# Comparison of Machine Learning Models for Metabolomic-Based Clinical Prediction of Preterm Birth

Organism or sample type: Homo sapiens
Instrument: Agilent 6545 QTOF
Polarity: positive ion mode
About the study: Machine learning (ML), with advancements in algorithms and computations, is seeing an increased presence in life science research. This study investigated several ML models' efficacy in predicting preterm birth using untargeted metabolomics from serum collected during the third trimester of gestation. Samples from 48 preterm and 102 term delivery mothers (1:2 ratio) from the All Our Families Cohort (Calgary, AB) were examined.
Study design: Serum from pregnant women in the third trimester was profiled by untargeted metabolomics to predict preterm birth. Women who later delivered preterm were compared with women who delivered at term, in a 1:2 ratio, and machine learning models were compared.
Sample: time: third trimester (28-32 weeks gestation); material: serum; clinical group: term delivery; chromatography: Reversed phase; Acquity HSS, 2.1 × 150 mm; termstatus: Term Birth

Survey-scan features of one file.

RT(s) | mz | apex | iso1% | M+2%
419 | 313.161 | 8.9e2 | - | -
420 | 276.156 | 1.2e3 | - | -
420 | 324.213 | 8.3e2 | - | -
420 | 324.178 | 7.9e2 | - | -
420 | 273.109 | 7.6e2 | - | -
421 | 367.171 | 3.0e3 | 19 | -
421 | 337.161 | 2.6e3 | 16 | -
421 | 161.552 | 1.0e3 | - | -
421 | 259.129 | 9.7e2 | - | -
421 | 209.151 | 7.9e2 | - | -
421 | 121.101 | 7.7e2 | - | -
422 | 295.114 | 3.8e3 | 13 | -
422 | 169.086 | 1.9e3 | - | -
422 | 167.106 | 8.9e2 | - | -
422 | 253.140 | 2.6e3 | - | -
422 | 123.117 | 8.1e2 | - | -
422 | 186.148 | 5.1e3 | 10 | -
422 | 265.140 | 2.2e3 | - | -
422 | 381.187 | 2.0e3 | 20 | -
422 | 299.161 | 1.2e3 | - | -
423 | 173.165 | 1.4e3 | - | -
423 | 337.197 | 1.3e3 | 27 | -
423 | 283.151 | 1.3e3 | - | -
423 | 96.960 | 9.5e2 | - | -
424 | 233.114 | 4.6e3 | 13 | -
424 | 175.075 | 1.6e3 | - | -
424 | 535.343 | 1.7e3 | - | -
424 | 292.189 | 8.7e2 | - | -
424 | 491.317 | 8.3e2 | - | -
424 | 119.086 | 7.4e2 | - | -
424 | 292.152 | 3.0e3 | - | -
424 | 447.291 | 1.2e3 | - | -
424 | 255.098 | 7.7e2 | - | -
425 | 579.369 | 2.1e3 | - | -
425 | 223.130 | 1.9e3 | - | -
425 | 269.171 | 7.5e2 | - | -
425 | 421.181 | 2.3e3 | 19 | -
425 | 230.048 | 1.4e3 | - | -
425 | 142.976 | 1.2e3 | - | -
425 | 291.018 | 9.3e2 | - | -
425 | 254.172 | 7.9e2 | - | -
425 | 623.396 | 2.6e3 | 25 | -
425 | 221.114 | 2.6e3 | 16 | -
425 | 291.119 | 2.2e3 | 16 | -
425 | 133.065 | 1.8e3 | - | -
425 | 189.022 | 1.6e3 | - | -
425 | 235.027 | 1.0e3 | - | -
426 | 296.218 | 1.1e3 | - | -
426 | 214.180 | 8.0e2 | - | -
426 | 253.104 | 4.0e3 | 13 | -
426 | 315.177 | 4.0e3 | 14 | -
426 | 367.218 | 1.9e3 | - | -
426 | 211.093 | 1.1e3 | - | -
426 | 182.154 | 7.4e2 | - | -
427 | 284.236 | 1.7e3 | 22 | -
427 | 667.422 | 2.6e3 | 30 | -
427 | 171.138 | 9.3e2 | - | -
428 | 327.176 | 1.6e3 | - | -
428 | 153.127 | 1.3e3 | - | -
428 | 711.448 | 1.7e3 | - | -
428 | 755.474 | 1.1e3 | - | -
428 | 351.212 | 7.3e2 | - | -
429 | 341.192 | 4.5e3 | 17 | -
429 | 389.231 | 2.5e3 | 42 | -
429 | 535.285 | 1.1e3 | - | -
429 | 128.951 | 1.7e3 | - | -
429 | 411.244 | 2.8e3 | 40 | -
429 | 269.135 | 1.4e3 | - | -
429 | 292.188 | 8.3e2 | - | -
430 | 142.041 | 1.0e3 | - | -
430 | 205.120 | 8.7e2 | - | -
430 | 117.069 | 1.1e3 | - | -
430 | 209.115 | 3.7e3 | 15 | -
430 | 455.271 | 2.3e3 | - | -
430 | 145.065 | 1.9e3 | - | -
430 | 295.069 | 1.1e3 | - | -
430 | 799.500 | 7.2e2 | - | -
431 | 433.258 | 2.6e3 | 45 | -
431 | 284.960 | 1.3e3 | - | -
431 | 365.155 | 1.3e3 | - | -
431 | 286.957 | 1.1e3 | - | -
431 | 254.247 | 8.9e2 | - | -
431 | 407.202 | 4.8e3 | 22 | -
431 | 227.059 | 3.4e3 | 14 | -
431 | 370.257 | 1.7e3 | 25 | -
431 | 320.182 | 1.6e3 | - | -
431 | 239.163 | 1.5e3 | - | -
431 | 313.132 | 5.7e3 | 13 | -
431 | 294.158 | 3.9e3 | 27 | -
431 | 301.197 | 3.2e3 | 16 | -
431 | 158.153 | 3.1e3 | 13 | -
431 | 587.309 | 2.2e3 | 26 | -
431 | 359.136 | 2.1e3 | 17 | -
431 | 477.284 | 2.0e3 | - | -
431 | 382.143 | 1.7e3 | - | -
431 | 328.095 | 1.2e3 | - | -
431 | 329.102 | 1.2e3 | - | -
431 | 125.096 | 1.1e3 | - | -
431 | 455.772 | 1.0e3 | - | -
431 | 398.108 | 8.7e2 | - | -
431 | 264.195 | 7.4e2 | - | -
431 | 292.211 | 7.3e2 | - | -
432 | 171.101 | 1.3e3 | - | -
432 | 376.127 | 8.6e2 | - | -
432 | 389.240 | 1.9e3 | - | -
432 | 499.296 | 1.5e3 | 19 | -
432 | 373.218 | 2.7e3 | 20 | -
433 | 345.202 | 3.3e3 | 20 | -
433 | 324.213 | 2.6e3 | 17 | -
433 | 321.166 | 1.6e3 | 21 | -
433 | 521.311 | 1.2e3 | 57 | -
433 | 477.785 | 9.8e2 | 38 | -
433 | 499.798 | 7.6e2 | - | -
434 | 421.181 | 3.7e3 | 18 | -
434 | 543.323 | 9.3e2 | 49 | -
434 | 466.312 | 8.1e2 | - | -
434 | 160.544 | 7.9e2 | - | -
434 | 223.096 | 2.5e3 | 17 | -
434 | 488.299 | 9.2e2 | 36 | -
434 | 181.085 | 2.4e3 | - | -
434 | 313.161 | 2.3e3 | - | -
434 | 285.166 | 1.0e3 | - | -
434 | 157.083 | 8.8e2 | - | -
434 | 565.336 | 8.0e2 | - | -
435 | 391.208 | 1.5e3 | 22 | -
435 | 330.262 | 9.8e2 | - | -
435 | 263.088 | 9.3e2 | - | -
435 | 217.120 | 9.0e2 | - | -
435 | 397.181 | 8.6e2 | - | -
435 | 266.145 | 4.2e3 | 22 | -
435 | 375.219 | 1.2e3 | 37 | -
435 | 363.176 | 8.1e2 | - | -
435 | 358.182 | 7.8e2 | - | -
435 | 339.176 | 2.6e3 | 18 | -
435 | 175.080 | 8.4e2 | - | -
435 | 531.282 | 7.7e2 | - | -
436 | 313.096 | 2.3e3 | 15 | -
436 | 345.222 | 2.1e3 | - | -
436 | 230.143 | 1.7e3 | 32 | -
436 | 490.220 | 1.7e3 | 32 | -
436 | 291.155 | 1.7e3 | 26 | -
436 | 190.001 | 1.1e3 | - | -
436 | 248.117 | 9.4e2 | - | -
436 | 364.116 | 8.7e2 | - | -
436 | 320.101 | 5.3e3 | 11 | -
436 | 172.028 | 3.4e3 | - | -
436 | 521.262 | 3.0e3 | 21 | -
436 | 188.000 | 2.4e3 | - | -
436 | 57.069 | 2.3e3 | - | -
436 | 411.197 | 2.3e3 | 21 | -
436 | 150.072 | 2.1e3 | 15 | -
436 | 255.114 | 1.9e3 | - | -
436 | 293.135 | 1.9e3 | - | -
436 | 109.101 | 1.6e3 | - | -
436 | 538.251 | 1.3e3 | 26 | -
436 | 246.118 | 1.1e3 | - | -
436 | 145.122 | 9.4e2 | - | -
436 | 212.104 | 7.3e2 | - | -
436 | 170.083 | 1.5e3 | 23 | -
436 | 327.140 | 1.4e3 | 18 | -
436 | 371.097 | 8.6e2 | - | -
437 | 342.151 | 9.2e2 | - | -
437 | 408.234 | 2.0e3 | - | -
437 | 276.157 | 7.9e2 | - | -
437 | 283.151 | 3.6e3 | - | -
437 | 266.179 | 8.6e2 | - | -
438 | 499.249 | 1.4e3 | 25 | -
438 | 335.181 | 8.4e2 | - | -
438 | 389.249 | 3.2e3 | - | -
439 | 410.289 | 2.5e3 | 25 | -
439 | 295.070 | 1.5e3 | - | -
439 | 265.177 | 6.1e3 | - | -
439 | 247.130 | 3.9e3 | 15 | -
440 | 237.154 | 8.2e2 | - | -
441 | 433.274 | 2.6e3 | - | -
441 | 679.364 | 1.1e3 | 33 | -
441 | 589.296 | 1.0e3 | - | -
441 | 185.153 | 8.5e2 | - | -
441 | 156.578 | 8.2e2 | - | -
441 | 329.195 | 5.6e3 | 14 | -
441 | 193.120 | 2.3e3 | - | -
441 | 255.156 | 1.8e3 | - | -
441 | 346.221 | 1.6e3 | - | -
441 | 337.197 | 1.3e3 | - | -
441 | 499.233 | 7.2e2 | - | -
441 | 239.127 | 4.5e3 | - | -
441 | 204.588 | 1.6e3 | 23 | -
441 | 139.041 | 7.8e2 | - | -
442 | 163.075 | 5.1e3 | 11 | -
442 | 249.109 | 2.5e3 | 15 | 20
442 | 391.207 | 1.5e3 | - | -
442 | 390.249 | 1.5e3 | 22 | -
442 | 105.033 | 1.2e3 | - | -
442 | 277.139 | 3.3e3 | 14 | -
442 | 323.079 | 2.0e3 | 18 | -
442 | 159.554 | 2.0e3 | - | -
442 | 275.123 | 1.5e3 | 19 | -
442 | 199.180 | 1.5e3 | - | -
442 | 383.166 | 1.0e3 | - | -
442 | 206.088 | 9.4e2 | - | -
